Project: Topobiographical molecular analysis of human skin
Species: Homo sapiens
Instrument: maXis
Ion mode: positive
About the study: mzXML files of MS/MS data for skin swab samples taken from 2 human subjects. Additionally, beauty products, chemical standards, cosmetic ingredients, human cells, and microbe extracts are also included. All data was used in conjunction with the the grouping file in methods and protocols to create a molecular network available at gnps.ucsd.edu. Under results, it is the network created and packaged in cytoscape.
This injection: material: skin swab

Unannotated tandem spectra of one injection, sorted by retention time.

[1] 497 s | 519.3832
115.110 | 17; 117.089 | 18;
173.151 | 30; 177.090 | 30;
231.194 | 28; 233.174 | 14;
269.718 | 12; 270.785 | 11;
289.231 | 14; 301.213 | 10;
309.226 | 13; 330.732 | 10;
347.275 | 14; 356.780 | 11;
385.275 | 10; 405.321 | 13;
510.891 | 100; 511.391 | 96;
511.890 | 14; 513.367 | 50;
513.866 | 20; 514.365 | 14

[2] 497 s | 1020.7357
115.112 | 32; 117.088 | 25;
129.051 | 15; 173.151 | 100;
177.097 | 11; 231.194 | 72;
233.177 | 23; 265.246 | 11;
289.237 | 37; 291.212 | 13;
296.234 | 10; 347.276 | 13;
348.280 | 14; 365.133 | 17;
377.189 | 10; 405.317 | 15;
463.366 | 15; 575.471 | 10;
591.421 | 12; 1003.750 | 15;
1017.519 | 11; 1018.635 | 13

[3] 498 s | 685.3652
101.060 | 33; 105.031 | 92;
106.032 | 42; 111.051 | 37;
117.070 | 33; 123.040 | 56;
177.090 | 45; 261.108 | 36;
277.202 | 37; 321.108 | 100;
325.197 | 77; 339.118 | 38;
341.261 | 37; 385.284 | 53;
386.289 | 63; 407.370 | 34;
484.362 | 38; 545.225 | 53;
560.420 | 47; 578.405 | 34;
653.465 | 37; 682.444 | 38

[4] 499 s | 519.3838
115.074 | 9; 115.108 | 46;
173.153 | 37; 175.131 | 11;
177.089 | 14; 178.091 | 10;
214.154 | 16; 231.193 | 19;
233.175 | 12; 243.169 | 12;
269.722 | 13; 270.215 | 11;
301.209 | 9; 313.270 | 10;
327.760 | 11; 510.891 | 100;
511.392 | 80; 511.894 | 27;
512.397 | 11; 513.366 | 52;
513.865 | 26; 514.368 | 12

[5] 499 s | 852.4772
105.034 | 45; 111.041 | 78;
129.053 | 57; 166.130 | 25;
177.089 | 100; 201.109 | 26;
255.157 | 35; 313.235 | 55;
314.235 | 22; 345.145 | 23;
377.195 | 28; 378.196 | 36;
401.219 | 25; 513.337 | 37;
514.346 | 22; 577.299 | 38;
578.297 | 31; 659.255 | 23;
661.452 | 29; 686.379 | 22;
713.469 | 25; 745.349 | 30

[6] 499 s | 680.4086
105.031 | 19; 111.043 | 12;
123.043 | 7; 177.089 | 100;
201.110 | 8; 337.103 | 28;
341.268 | 65; 342.269 | 16;
365.133 | 45; 366.135 | 19;
367.142 | 8; 377.193 | 52;
378.195 | 22; 401.221 | 8;
523.250 | 12; 541.370 | 17;
542.369 | 11; 598.482 | 9;
603.442 | 11; 663.412 | 10;
664.413 | 7; 677.570 | 8

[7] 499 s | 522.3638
115.110 | 28; 173.153 | 71;
174.152 | 23; 175.124 | 17;
185.136 | 13; 231.192 | 58;
233.173 | 53; 243.177 | 21;
269.716 | 17; 272.197 | 29;
298.741 | 21; 301.217 | 23;
510.890 | 100; 511.390 | 82;
511.895 | 50; 512.394 | 20;
513.369 | 62; 513.865 | 45;
514.372 | 29; 519.405 | 54;
519.904 | 89; 520.404 | 33

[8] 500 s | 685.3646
105.032 | 69; 111.043 | 23;
177.089 | 100; 178.091 | 30;
321.106 | 24; 325.189 | 30;
341.265 | 39; 342.271 | 31;
343.269 | 18; 366.126 | 22;
377.192 | 23; 378.194 | 29;
379.199 | 29; 385.281 | 21;
603.446 | 31; 604.448 | 23;
682.443 | 21

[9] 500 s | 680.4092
105.033 | 21; 111.042 | 9;
123.042 | 7; 129.052 | 6;
177.090 | 100; 178.094 | 11;
201.110 | 11; 337.103 | 16;
341.267 | 85; 342.271 | 23;
365.132 | 21; 366.137 | 5;
377.193 | 55; 378.198 | 13;
469.318 | 5; 505.240 | 6;
541.372 | 21; 542.374 | 7;
543.377 | 4; 598.484 | 9;
663.410 | 18; 664.412 | 5

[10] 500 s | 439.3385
95.040 | 53; 105.068 | 91;
109.063 | 53; 111.077 | 58;
119.085 | 56; 125.093 | 82;
133.100 | 76; 135.117 | 69;
142.080 | 60; 145.091 | 100;
149.097 | 84; 155.046 | 51;
158.111 | 51; 163.143 | 51;
170.107 | 62; 173.131 | 91;
177.151 | 87; 201.126 | 62;
214.128 | 58; 216.170 | 58;
335.263 | 62; 400.299 | 67

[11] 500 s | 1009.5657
173.151 | 66; 175.133 | 52;
233.128 | 48; 301.199 | 57;
429.255 | 54; 451.379 | 57;
470.242 | 68; 495.294 | 54;
563.349 | 61; 577.368 | 80;
644.406 | 59; 669.339 | 100;
709.415 | 54; 737.403 | 82;
737.472 | 50; 777.464 | 62;
778.479 | 50; 911.624 | 57;
923.532 | 54; 970.628 | 55;
1005.653 | 98; 1006.631 | 61

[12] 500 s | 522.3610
117.090 | 14; 173.153 | 46;
174.156 | 15; 214.155 | 33;
231.193 | 20; 233.174 | 24;
241.197 | 24; 243.174 | 19;
298.744 | 16; 301.224 | 18;
327.758 | 14; 330.238 | 17;
510.890 | 40; 511.390 | 87;
511.894 | 31; 512.388 | 16;
513.370 | 100; 513.872 | 38;
514.366 | 22; 519.407 | 66;
519.905 | 63; 520.408 | 41

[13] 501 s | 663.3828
105.032 | 32; 111.041 | 8;
177.089 | 100; 178.091 | 9;
201.110 | 6; 227.127 | 12;
269.202 | 7; 341.266 | 77;
342.274 | 16; 343.272 | 9;
365.133 | 8; 369.223 | 5;
377.192 | 76; 378.198 | 11;
387.240 | 8; 388.237 | 6;
456.365 | 6; 483.369 | 6;
541.370 | 18; 581.465 | 6;
625.462 | 11; 661.362 | 6

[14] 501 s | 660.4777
105.032 | 35; 125.097 | 8;
177.089 | 100; 178.091 | 11;
227.128 | 13; 245.138 | 11;
341.268 | 87; 342.266 | 13;
365.129 | 14; 377.194 | 61;
378.195 | 14; 387.237 | 27;
388.244 | 9; 455.368 | 21;
456.378 | 9; 457.376 | 9;
483.363 | 13; 523.402 | 8;
541.374 | 12; 542.363 | 10;
625.461 | 20; 626.474 | 8

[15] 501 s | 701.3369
105.031 | 37; 111.042 | 20;
137.098 | 23; 137.130 | 24;
163.077 | 32; 197.970 | 21;
281.235 | 20; 325.198 | 21;
334.299 | 20; 337.100 | 100;
338.108 | 40; 339.107 | 24;
343.154 | 43; 365.140 | 25;
393.754 | 21; 421.328 | 22;
585.429 | 26; 603.443 | 71;
604.441 | 51; 605.451 | 29;
634.459 | 29; 698.544 | 29

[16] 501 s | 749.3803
99.083 | 35; 163.071 | 49;
173.150 | 79; 177.045 | 44;
214.149 | 64; 215.008 | 37;
233.172 | 57; 269.713 | 64;
283.266 | 51; 298.737 | 55;
385.281 | 59; 390.263 | 35;
391.273 | 35; 397.388 | 36;
629.457 | 100; 630.464 | 71;
648.473 | 55; 649.471 | 36;
685.398 | 37; 743.071 | 45;
746.511 | 57; 747.525 | 36

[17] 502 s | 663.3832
105.033 | 15; 111.043 | 4;
129.051 | 6; 177.090 | 100;
178.094 | 14; 183.100 | 5;
201.111 | 3; 269.205 | 4;
341.266 | 76; 342.268 | 19;
343.273 | 7; 365.134 | 5;
366.130 | 5; 369.223 | 4;
377.193 | 63; 378.195 | 16;
401.217 | 3; 505.241 | 6;
541.371 | 22; 542.375 | 9;
599.422 | 5; 661.338 | 3

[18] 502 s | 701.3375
135.117 | 31; 159.120 | 35;
163.077 | 46; 265.142 | 43;
267.153 | 35; 271.866 | 38;
281.045 | 35; 309.276 | 42;
325.196 | 43; 337.103 | 100;
338.103 | 54; 339.118 | 32;
343.154 | 43; 345.145 | 32;
353.146 | 31; 371.205 | 33;
455.379 | 33; 500.593 | 38;
511.402 | 33; 548.306 | 31;
603.451 | 58; 605.452 | 33

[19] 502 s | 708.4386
75.902 | 5; 105.040 | 5;
134.028 | 5; 178.092 | 6;
197.157 | 5; 253.125 | 5;
262.249 | 5; 271.174 | 5;
304.149 | 5; 337.101 | 5;
340.283 | 5; 364.175 | 5;
365.135 | 100; 366.141 | 27;
367.140 | 14; 391.257 | 5;
505.266 | 5; 514.370 | 5;
585.428 | 7; 705.375 | 21;
705.454 | 5; 706.382 | 9

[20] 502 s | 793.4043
111.044 | 23; 128.951 | 23;
135.117 | 23; 163.107 | 23;
216.927 | 24; 237.152 | 22;
239.156 | 25; 261.204 | 22;
309.274 | 23; 310.275 | 36;
343.154 | 25; 365.137 | 43;
370.294 | 25; 435.358 | 55;
436.401 | 23; 673.493 | 100;
674.488 | 32; 689.468 | 23;
692.495 | 25; 693.495 | 40;
779.523 | 29; 791.661 | 29

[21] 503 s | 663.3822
105.031 | 9; 106.034 | 3;
107.085 | 4; 111.044 | 4;
113.096 | 3; 123.042 | 5;
170.125 | 3; 177.089 | 100;
178.092 | 19; 185.135 | 4;
270.216 | 5; 273.165 | 4;
341.266 | 90; 342.270 | 20;
365.132 | 13; 377.193 | 57;
378.192 | 15; 379.205 | 4;
505.226 | 5; 541.378 | 25;
542.377 | 7; 621.406 | 5

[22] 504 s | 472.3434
97.064 | 5; 98.064 | 3;
107.048 | 3; 121.096 | 3;
125.058 | 13; 135.042 | 4;
149.135 | 3; 153.054 | 23;
171.064 | 100; 172.066 | 13;
173.069 | 3; 184.954 | 3;
199.121 | 3; 199.172 | 3;
228.113 | 3; 261.115 | 3;
263.116 | 3; 283.188 | 24;
284.191 | 6; 285.202 | 3;
337.102 | 5; 395.316 | 3

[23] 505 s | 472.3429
97.065 | 4; 125.059 | 12;
126.060 | 4; 136.041 | 4;
137.058 | 4; 145.120 | 5;
153.052 | 43; 154.057 | 4;
157.005 | 4; 166.084 | 4;
167.146 | 4; 171.065 | 100;
172.068 | 4; 173.070 | 7;
189.073 | 4; 215.127 | 4;
283.188 | 33; 284.192 | 7;
337.099 | 4; 394.208 | 4;
395.316 | 5; 396.324 | 4

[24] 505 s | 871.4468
163.120 | 32; 173.149 | 37;
177.088 | 100; 255.125 | 30;
270.216 | 38; 319.064 | 32;
321.102 | 29; 337.155 | 28;
411.339 | 30; 420.316 | 32;
421.410 | 29; 477.319 | 54;
485.299 | 30; 495.296 | 42;
549.338 | 42; 560.394 | 88;
575.449 | 30; 735.422 | 30;
749.425 | 30; 750.449 | 29;
867.549 | 32; 869.675 | 37

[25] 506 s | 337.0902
97.104 | 50; 123.111 | 61;
125.095 | 57; 125.133 | 57;
139.109 | 52; 141.105 | 43;
142.122 | 48; 145.100 | 52;
163.148 | 50; 165.165 | 45;
170.149 | 43; 193.196 | 48;
198.177 | 43; 209.193 | 57;
219.206 | 77; 247.240 | 55;
254.246 | 77; 269.256 | 50;
303.305 | 73; 316.279 | 48;
321.313 | 100; 334.212 | 50

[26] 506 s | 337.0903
97.101 | 30; 111.117 | 38;
133.084 | 36; 177.164 | 34;
198.197 | 51; 207.203 | 33;
212.207 | 44; 241.229 | 34;
268.259 | 33; 275.088 | 41;
282.275 | 26; 297.162 | 34;
303.309 | 30; 304.313 | 31;
321.313 | 100; 322.315 | 66;
335.216 | 33

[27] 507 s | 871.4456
105.030 | 65; 107.046 | 37;
125.060 | 43; 177.104 | 48;
178.103 | 37; 201.110 | 43;
249.209 | 37; 255.077 | 38;
268.207 | 42; 290.218 | 38;
321.109 | 40; 369.147 | 37;
391.285 | 40; 483.354 | 38;
512.316 | 42; 533.410 | 38;
549.348 | 53; 550.352 | 50;
560.391 | 100; 561.389 | 38;
745.348 | 43; 867.546 | 52

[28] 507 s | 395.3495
107.083 | 7; 117.070 | 7;
119.082 | 7; 125.131 | 8;
133.100 | 8; 137.133 | 7;
145.100 | 17; 147.115 | 10;
149.020 | 8; 150.026 | 10;
159.115 | 13; 160.115 | 6;
161.130 | 8; 173.129 | 9;
187.145 | 14; 199.148 | 8;
241.193 | 6; 255.210 | 10;
289.290 | 6; 315.304 | 8;
327.298 | 8; 393.294 | 100

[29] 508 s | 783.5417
141.161 | 2; 149.023 | 4;
301.141 | 3; 371.315 | 2;
377.315 | 4; 391.273 | 2;
393.296 | 100; 394.299 | 27;
395.300 | 5; 413.264 | 43;
414.269 | 13; 415.273 | 3

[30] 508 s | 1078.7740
115.112 | 65; 168.997 | 59;
173.155 | 54; 177.093 | 57;
193.102 | 68; 193.124 | 54;
195.096 | 54; 231.196 | 100;
232.197 | 54; 267.163 | 54;
298.864 | 54; 334.197 | 76;
400.310 | 57; 408.073 | 54;
413.262 | 65; 413.300 | 54;
464.384 | 62; 503.168 | 57;
626.392 | 57; 781.547 | 76;
959.574 | 62; 1076.690 | 84

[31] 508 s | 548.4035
115.111 | 17; 117.090 | 23;
127.116 | 12; 173.151 | 38;
261.111 | 12; 269.725 | 39;
276.243 | 14; 291.167 | 12;
293.172 | 13; 298.733 | 24;
327.760 | 19; 359.271 | 14;
360.240 | 22; 365.136 | 12;
386.298 | 12; 539.912 | 100;
540.412 | 91; 540.916 | 18;
541.414 | 16; 542.396 | 21;
542.888 | 25; 543.387 | 17

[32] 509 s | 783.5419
113.130 | 3; 142.167 | 3;
149.022 | 10; 150.020 | 5;
167.035 | 3; 189.125 | 3;
295.232 | 3; 301.138 | 2;
337.106 | 6; 365.134 | 5;
377.315 | 12; 378.307 | 2;
391.282 | 8; 392.288 | 4;
393.295 | 100; 394.298 | 36;
395.303 | 7; 413.263 | 44;
414.267 | 10; 425.262 | 3;
543.345 | 3; 781.574 | 3

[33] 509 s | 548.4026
115.110 | 19; 117.090 | 9;
173.150 | 27; 174.155 | 6;
231.193 | 17; 232.194 | 13;
233.172 | 17; 243.175 | 7;
269.715 | 16; 272.191 | 6;
289.231 | 8; 295.225 | 8;
298.736 | 17; 301.214 | 6;
327.763 | 9; 406.329 | 7;
539.911 | 100; 540.409 | 90;
540.914 | 19; 541.410 | 18;
542.389 | 27; 542.893 | 13

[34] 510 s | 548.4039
115.110 | 16; 117.090 | 11;
173.151 | 18; 174.155 | 4;
175.129 | 4; 214.152 | 4;
231.191 | 9; 243.174 | 5;
251.186 | 4; 255.150 | 3;
269.715 | 9; 272.193 | 5;
272.701 | 4; 327.762 | 8;
356.781 | 4; 413.264 | 4;
539.909 | 100; 540.410 | 43;
540.912 | 26; 541.413 | 7;
542.389 | 18; 542.889 | 12

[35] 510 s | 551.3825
115.110 | 27; 117.090 | 21;
173.151 | 37; 174.155 | 16;
186.121 | 10; 231.193 | 17;
241.193 | 10; 269.712 | 19;
295.226 | 13; 301.216 | 12;
533.449 | 11; 539.910 | 50;
540.411 | 63; 540.912 | 32;
541.411 | 27; 542.388 | 45;
542.888 | 20; 543.387 | 16;
543.887 | 10; 548.422 | 100;
548.923 | 72; 549.427 | 40

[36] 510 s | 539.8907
115.108 | 18; 116.114 | 16;
117.087 | 41; 173.152 | 100;
214.152 | 24; 231.192 | 36;
232.195 | 21; 233.172 | 38;
241.196 | 31; 251.188 | 21;
261.111 | 22; 269.716 | 71;
270.214 | 22; 285.242 | 21;
291.215 | 15; 298.735 | 38;
299.068 | 17; 311.254 | 23;
327.754 | 22; 405.335 | 20;
464.364 | 21; 520.514 | 18

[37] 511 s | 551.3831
115.109 | 27; 117.090 | 20;
173.151 | 72; 174.156 | 13;
214.153 | 13; 231.194 | 29;
233.173 | 13; 269.718 | 21;
270.220 | 12; 272.194 | 18;
289.235 | 12; 298.737 | 15;
301.215 | 11; 539.910 | 83;
540.410 | 100; 540.911 | 43;
541.417 | 15; 542.385 | 58;
542.890 | 32; 548.422 | 95;
548.923 | 86; 549.425 | 64

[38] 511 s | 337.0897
132.983 | 79; 193.198 | 100;
205.945 | 96; 250.113 | 88;
263.267 | 96; 281.281 | 92;
335.291 | 79

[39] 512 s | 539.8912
115.110 | 46; 173.150 | 100;
174.155 | 18; 175.131 | 22;
231.194 | 32; 232.196 | 21;
233.174 | 35; 243.172 | 45;
269.716 | 39; 270.213 | 26;
289.234 | 45; 291.216 | 30;
298.738 | 37; 327.764 | 22;
337.105 | 17; 347.274 | 23;
348.288 | 17; 349.261 | 18;
405.313 | 19; 453.836 | 21;
463.355 | 20; 507.420 | 19

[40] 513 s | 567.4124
119.048 | 10; 120.056 | 7;
132.081 | 8; 133.100 | 7;
146.091 | 6; 147.114 | 13;
149.024 | 7; 174.128 | 7;
175.110 | 16; 185.103 | 11;
193.169 | 7; 202.122 | 28;
203.127 | 18; 204.161 | 8;
248.126 | 49; 249.130 | 11;
266.136 | 100; 267.143 | 27;
365.135 | 8; 378.261 | 73;
379.266 | 20; 551.413 | 9

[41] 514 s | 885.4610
105.032 | 56; 177.090 | 100;
202.126 | 24; 342.266 | 25;
345.128 | 32; 377.199 | 36;
423.202 | 54; 510.309 | 30;
512.365 | 26; 545.238 | 61;
546.240 | 42; 563.360 | 35;
572.390 | 82; 573.391 | 49;
599.277 | 61; 600.293 | 28;
623.302 | 28; 710.425 | 25;
745.342 | 27; 763.460 | 30;
882.548 | 49; 883.622 | 30

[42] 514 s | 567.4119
107.968 | 8; 120.057 | 4;
125.093 | 4; 132.081 | 4;
151.081 | 4; 174.126 | 8;
175.111 | 10; 202.120 | 13;
220.135 | 8; 221.121 | 5;
230.118 | 9; 248.127 | 30;
249.129 | 7; 266.138 | 100;
267.140 | 27; 267.182 | 5;
268.145 | 10; 328.012 | 4;
365.128 | 5; 378.261 | 35;
379.266 | 8; 490.396 | 5

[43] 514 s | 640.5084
109.098 | 11; 123.117 | 11;
133.083 | 16; 133.100 | 11;
138.101 | 11; 177.110 | 21;
222.127 | 11; 243.176 | 11;
265.155 | 18; 285.281 | 11;
299.246 | 11; 335.194 | 15;
365.133 | 13; 371.221 | 15;
383.253 | 11; 385.366 | 13;
623.457 | 23; 623.509 | 100;
624.519 | 23; 625.507 | 13;
637.421 | 12; 638.578 | 11

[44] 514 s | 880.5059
105.031 | 17; 111.044 | 25;
129.053 | 17; 177.089 | 100;
201.108 | 40; 273.168 | 16;
341.265 | 82; 342.269 | 35;
377.194 | 52; 378.199 | 15;
486.359 | 14; 487.361 | 31;
493.388 | 15; 509.304 | 15;
541.369 | 42; 545.240 | 19;
563.355 | 28; 577.297 | 15;
578.303 | 13; 599.287 | 19;
745.340 | 36; 863.518 | 13

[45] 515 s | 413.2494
177.091 | 46; 201.164 | 59;
203.174 | 51; 228.039 | 68;
274.186 | 54; 287.280 | 57;
393.340 | 51; 394.347 | 51;
394.377 | 70; 395.326 | 49;
410.471 | 51; 411.308 | 57;
411.358 | 100

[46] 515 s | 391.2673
105.032 | 6; 121.026 | 12;
122.034 | 11; 145.120 | 6;
149.022 | 100; 150.026 | 16;
150.976 | 5; 151.027 | 5;
152.031 | 6; 157.095 | 5;
167.029 | 9; 168.037 | 5;
179.094 | 6; 211.201 | 5;
238.901 | 5; 251.052 | 16;
255.230 | 38; 256.236 | 11;
265.136 | 5; 281.169 | 7;
293.178 | 6; 375.192 | 5

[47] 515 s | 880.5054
105.031 | 28; 111.042 | 13;
177.089 | 100; 201.111 | 29;
273.170 | 15; 337.099 | 17;
341.266 | 76; 342.269 | 12;
377.194 | 56; 487.359 | 18;
509.306 | 16; 510.311 | 14;
541.371 | 37; 542.380 | 23;
545.232 | 17; 563.346 | 17;
577.302 | 22; 599.283 | 14;
669.415 | 17; 763.464 | 20;
863.514 | 14; 864.530 | 14

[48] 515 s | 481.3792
106.064 | 8; 107.087 | 9;
111.042 | 8; 121.100 | 15;
124.117 | 8; 131.080 | 17;
148.112 | 11; 149.099 | 8;
149.121 | 8; 166.121 | 13;
176.105 | 14; 195.111 | 7;
222.111 | 100; 223.117 | 20;
240.123 | 33; 241.123 | 13;
334.232 | 40; 352.248 | 17;
394.259 | 8; 464.373 | 11;
465.379 | 11; 479.375 | 10

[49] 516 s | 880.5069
101.058 | 11; 105.033 | 21;
111.042 | 38; 123.042 | 12;
129.050 | 11; 177.089 | 100;
178.093 | 22; 179.097 | 11;
201.110 | 19; 341.266 | 66;
342.270 | 22; 377.195 | 48;
378.195 | 21; 509.300 | 15;
541.372 | 49; 545.235 | 11;
563.353 | 14; 577.298 | 24;
599.284 | 10; 745.359 | 9;
863.515 | 10; 864.525 | 9

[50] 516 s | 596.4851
97.100 | 12; 105.037 | 8;
133.083 | 15; 135.103 | 8;
146.909 | 8; 177.090 | 30;
177.109 | 11; 178.088 | 11;
207.088 | 8; 221.139 | 9;
251.136 | 9; 253.141 | 8;
255.232 | 28; 267.214 | 8;
320.753 | 8; 326.276 | 9;
327.201 | 34; 437.348 | 9;
551.453 | 11; 579.480 | 100;
580.483 | 39; 581.484 | 12

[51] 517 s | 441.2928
109.094 | 9; 123.120 | 7;
131.080 | 8; 133.098 | 7;
153.158 | 8; 157.002 | 7;
175.014 | 100; 176.018 | 19;
177.175 | 7; 181.127 | 9;
193.024 | 11; 301.148 | 6;
305.249 | 7; 398.201 | 7;
399.297 | 7; 423.383 | 8;
439.336 | 22

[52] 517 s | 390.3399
91.959 | 8; 121.026 | 8;
128.054 | 6; 148.121 | 8;
149.022 | 100; 150.023 | 11;
152.060 | 7; 163.074 | 6;
164.086 | 6; 193.149 | 8;
247.094 | 7; 247.223 | 6;
251.043 | 13; 255.231 | 30;
256.232 | 8; 261.107 | 7;
280.949 | 6; 283.264 | 5;
327.341 | 8; 375.238 | 6;
387.303 | 6; 388.368 | 7

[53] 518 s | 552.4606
98.984 | 5; 115.112 | 5;
133.085 | 18; 141.159 | 5;
149.130 | 5; 199.127 | 6;
224.173 | 6; 253.292 | 9;
277.221 | 7; 278.226 | 7;
283.177 | 13; 338.247 | 5;
341.342 | 9; 342.349 | 6;
365.128 | 6; 397.332 | 6;
413.193 | 6; 463.300 | 5;
535.453 | 100; 536.458 | 41;
537.457 | 11; 550.491 | 6

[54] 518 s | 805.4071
122.065 | 4; 125.097 | 3;
133.100 | 3; 164.078 | 4;
175.011 | 6; 182.075 | 3;
225.150 | 3; 229.141 | 3;
338.102 | 5; 365.134 | 100;
366.136 | 18; 367.141 | 12;
368.150 | 4; 368.227 | 4;
375.168 | 3; 394.220 | 4;
406.323 | 4; 413.270 | 5;
487.337 | 3; 521.382 | 3;
534.456 | 4; 803.520 | 6

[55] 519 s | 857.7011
95.082 | 3; 109.098 | 3;
125.136 | 3; 149.096 | 2;
159.121 | 2; 175.106 | 3;
185.133 | 3; 197.131 | 4;
211.147 | 3; 271.207 | 2;
283.152 | 2; 303.273 | 3;
337.097 | 4; 383.364 | 3;
393.351 | 5; 411.362 | 10;
412.363 | 3; 427.277 | 4;
429.371 | 100; 430.373 | 37;
431.372 | 4; 855.615 | 3

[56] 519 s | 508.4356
107.963 | 4; 109.100 | 4;
133.085 | 14; 217.056 | 4;
229.081 | 5; 233.073 | 8;
239.147 | 16; 240.230 | 4;
253.291 | 8; 341.342 | 11;
369.238 | 9; 370.243 | 6;
379.292 | 8; 383.254 | 7;
403.368 | 5; 463.347 | 5;
464.295 | 8; 471.350 | 4;
491.428 | 100; 492.434 | 26;
493.442 | 9; 505.387 | 4

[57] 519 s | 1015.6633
97.063 | 19; 193.003 | 20;
239.094 | 19; 281.125 | 20;
313.213 | 20; 335.219 | 43;
350.197 | 27; 365.136 | 34;
372.340 | 20; 376.250 | 20;
591.285 | 21; 685.443 | 45;
699.439 | 23; 700.429 | 20;
703.477 | 92; 704.484 | 25;
705.474 | 19; 728.450 | 25;
736.165 | 19; 1011.675 | 44;
1012.678 | 100; 1013.795 | 24

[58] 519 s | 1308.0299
117.063 | 8; 235.124 | 8;
409.274 | 10; 429.370 | 25;
430.382 | 9; 451.227 | 8;
451.352 | 100; 452.351 | 18;
453.360 | 8; 454.183 | 10;
463.287 | 8; 469.363 | 21;
470.367 | 21; 479.269 | 8;
517.481 | 9; 597.465 | 9;
635.430 | 9; 731.571 | 9;
879.717 | 56; 880.718 | 48;
881.718 | 14; 1152.793 | 8

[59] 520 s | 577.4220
115.109 | 20; 117.089 | 10;
173.152 | 30; 185.112 | 9;
231.193 | 10; 232.202 | 10;
233.174 | 9; 269.717 | 10;
272.190 | 9; 299.239 | 11;
325.267 | 9; 337.102 | 26;
341.266 | 16; 365.134 | 21;
406.316 | 8; 563.408 | 10;
568.930 | 100; 569.433 | 51;
569.936 | 23; 570.439 | 20;
571.406 | 28; 571.912 | 24

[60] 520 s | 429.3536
95.084 | 52; 109.104 | 36;
133.123 | 25; 135.116 | 28;
141.070 | 25; 157.102 | 26;
171.141 | 26; 175.013 | 30;
179.171 | 28; 197.118 | 30;
199.144 | 31; 211.207 | 25;
242.197 | 26; 252.190 | 26;
286.229 | 33; 327.298 | 31;
395.364 | 33; 411.371 | 34;
415.360 | 38; 426.367 | 36;
427.283 | 100; 427.370 | 45

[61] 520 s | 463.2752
123.109 | 6; 133.086 | 12;
151.100 | 16; 163.084 | 6;
175.009 | 6; 176.018 | 7;
177.020 | 6; 177.105 | 7;
178.110 | 8; 193.036 | 7;
195.120 | 24; 196.126 | 7;
196.995 | 8; 197.220 | 7;
201.104 | 6; 255.265 | 6;
283.146 | 6; 321.106 | 10;
323.136 | 15; 443.335 | 6;
447.400 | 100; 448.405 | 26

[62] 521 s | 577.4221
115.111 | 16; 117.090 | 11;
173.152 | 56; 174.155 | 9;
231.194 | 8; 233.170 | 11;
241.196 | 7; 261.107 | 7;
269.717 | 14; 270.219 | 6;
298.740 | 12; 327.758 | 11;
337.105 | 6; 337.307 | 7;
365.133 | 7; 563.396 | 7;
568.932 | 100; 569.435 | 67;
569.935 | 30; 570.435 | 12;
571.409 | 26; 571.911 | 18

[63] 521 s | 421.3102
129.990 | 18; 142.077 | 16;
150.022 | 15; 151.094 | 100;
165.086 | 16; 203.159 | 17;
271.234 | 18; 281.242 | 18;
282.252 | 19; 337.108 | 41;
365.124 | 12; 403.373 | 70;
404.381 | 16; 405.366 | 16
